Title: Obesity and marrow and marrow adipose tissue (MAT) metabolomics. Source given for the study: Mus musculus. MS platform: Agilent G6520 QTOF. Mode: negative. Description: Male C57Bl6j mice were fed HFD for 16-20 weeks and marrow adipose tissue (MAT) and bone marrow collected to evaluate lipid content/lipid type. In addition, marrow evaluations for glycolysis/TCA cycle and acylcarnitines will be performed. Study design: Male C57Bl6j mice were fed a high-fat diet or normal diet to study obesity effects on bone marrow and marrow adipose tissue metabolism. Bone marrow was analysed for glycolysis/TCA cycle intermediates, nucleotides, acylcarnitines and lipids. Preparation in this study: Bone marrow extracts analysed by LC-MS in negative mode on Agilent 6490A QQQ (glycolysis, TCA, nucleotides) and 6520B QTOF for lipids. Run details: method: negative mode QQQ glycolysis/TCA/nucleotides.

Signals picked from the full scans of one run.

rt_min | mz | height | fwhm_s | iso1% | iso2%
17.00 | 334.144 | 8.4e2 | 8 | - | -
17.00 | 477.279 | 8.1e2 | 6 | - | -
17.00 | 116.028 | 8.1e2 | 7 | - | -
17.00 | 500.263 | 7.9e2 | 9 | - | -
17.02 | 145.053 | 1.4e3 | 17 | - | -
17.02 | 531.306 | 1.4e3 | 11 | - | -
17.02 | 419.216 | 1.3e3 | 40 | - | -
17.02 | 173.082 | 1.3e3 | 35 | - | -
17.03 | 337.901 | 1.5e3 | 15 | - | -
17.03 | 253.021 | 1.4e3 | 8 | - | -
17.03 | 159.847 | 9.9e2 | 16 | - | -
17.05 | 291.099 | 1.5e3 | 7 | - | -
17.05 | 416.273 | 1.2e3 | 298 | - | -
17.05 | 581.359 | 1.0e3 | 37 | - | -
17.05 | 325.177 | 9.6e2 | 15 | - | -
17.07 | 317.098 | 1.6e3 | 27 | - | -
17.07 | 473.265 | 1.5e3 | 5 | - | -
17.07 | 446.245 | 1.2e3 | 17 | - | -
17.07 | 367.071 | 1.2e3 | 16 | - | -
17.07 | 238.985 | 1.0e3 | 8 | - | -
17.07 | 161.844 | 1.0e3 | 19 | - | -
17.08 | 727.367 | 1.4e3 | 177 | - | -
17.08 | 177.042 | 1.4e3 | 53 | - | -
17.08 | 276.054 | 1.3e3 | 32 | - | -
17.08 | 419.223 | 1.2e3 | 14 | - | -
17.08 | 460.238 | 1.0e3 | 12 | - | -
17.08 | 636.362 | 9.2e2 | 116 | - | -
17.08 | 261.130 | 7.4e2 | 7 | - | -
17.10 | 191.053 | 1.0e3 | 19 | - | -
17.12 | 168.989 | 1.6e3 | 30 | - | -
17.12 | 161.049 | 7.6e2 | 8 | - | -
17.12 | 591.330 | 7.3e2 | 27 | - | -
17.13 | 404.999 | 9.4e2 | 46 | - | -
17.15 | 341.035 | 1.4e3 | 41 | - | -
17.15 | 253.013 | 1.3e3 | 8 | - | -
17.15 | 477.269 | 1.1e3 | 27 | - | -
17.15 | 275.109 | 7.9e2 | 12 | - | -
17.17 | 485.270 | 1.3e3 | 96 | - | -
17.17 | 195.033 | 1.1e3 | 18 | - | -
17.18 | 408.285 | 9.6e2 | 78 | - | -
17.22 | 491.276 | 1.2e3 | 55 | - | -
17.22 | 71.016 | 1.2e3 | 11 | - | -
17.23 | 236.992 | 1.3e3 | 8 | - | -
17.23 | 240.008 | 1.2e3 | 10 | - | -
17.23 | 139.035 | 1.0e3 | 7 | - | -
17.23 | 195.996 | 9.6e2 | 22 | - | -
17.23 | 390.129 | 9.2e2 | 6 | - | -
17.23 | 617.351 | 8.7e2 | 84 | - | -
17.23 | 184.961 | 8.1e2 | 8 | - | -
17.23 | 518.291 | 7.9e2 | 11 | - | -
17.26 | 516.295 | 1.0e3 | 9 | - | -
17.26 | 325.174 | 8.9e2 | 9 | - | -
17.26 | 435.293 | 8.8e2 | 11 | - | -
17.26 | 291.101 | 8.6e2 | 14 | - | -
17.28 | 168.992 | 1.5e3 | 24 | - | -
17.28 | 221.845 | 1.3e3 | 234 | - | -
17.28 | 546.316 | 1.1e3 | 57 | - | -
17.30 | 421.224 | 1.0e3 | 12 | - | -
17.30 | 458.226 | 8.7e2 | 5 | - | -
17.31 | 261.063 | 1.2e3 | 4 | - | -
17.33 | 579.335 | 1.1e3 | 32 | - | -
17.33 | 514.285 | 1.1e3 | 8 | - | -
17.33 | 191.022 | 8.9e2 | 16 | - | -
17.33 | 556.333 | 7.6e2 | 34 | - | -
17.35 | 390.256 | 1.1e3 | 22 | - | -
17.35 | 209.064 | 8.8e2 | 12 | - | -
17.35 | 272.893 | 7.9e2 | 7 | - | -
17.36 | 270.901 | 1.3e3 | 10 | - | -
17.36 | 260.923 | 1.2e3 | 76 | - | -
17.36 | 233.062 | 1.0e3 | 12 | - | -
17.36 | 332.139 | 7.5e2 | 9 | - | -
17.38 | 276.935 | 1.2e3 | 42 | - | -
17.38 | 390.134 | 1.1e3 | 10 | - | -
17.38 | 636.367 | 1.0e3 | 19 | - | -
17.38 | 330.087 | 9.5e2 | 35 | - | -
17.38 | 581.367 | 8.6e2 | 8 | - | -
17.38 | 638.338 | 7.6e2 | 35 | - | -
17.40 | 447.275 | 1.5e3 | 60 | - | -
17.40 | 464.271 | 1.0e3 | 24 | - | -
17.40 | 665.338 | 8.0e2 | 40 | 58 | -
17.40 | 546.314 | 7.8e2 | 9 | - | -
17.40 | 318.072 | 7.8e2 | 6 | - | -
17.41 | 317.096 | 1.2e3 | 5 | - | -
17.41 | 418.233 | 1.2e3 | 28 | - | -
17.41 | 156.948 | 9.6e2 | 30 | - | -
17.43 | 446.243 | 1.4e3 | 4 | - | -
17.43 | 806.138 | 1.4e3 | 10 | - | -
17.43 | 435.286 | 1.1e3 | 88 | - | -
17.43 | 681.356 | 8.0e2 | 61 | - | -
17.45 | 261.061 | 1.4e3 | 78 | - | -
17.45 | 170.945 | 1.1e3 | 8 | - | -
17.46 | 516.289 | 1.4e3 | 58 | - | -
17.46 | 195.035 | 1.1e3 | 14 | - | -
17.46 | 403.187 | 8.0e2 | 11 | - | -
17.46 | 275.111 | 7.8e2 | 10 | - | -
17.48 | 288.070 | 1.3e3 | 23 | - | -
17.48 | 253.019 | 1.1e3 | 7 | - | -
17.48 | 459.310 | 9.1e2 | 28 | - | -
17.48 | 367.889 | 7.9e2 | 29 | - | -
17.48 | 291.096 | 7.8e2 | 6 | - | -
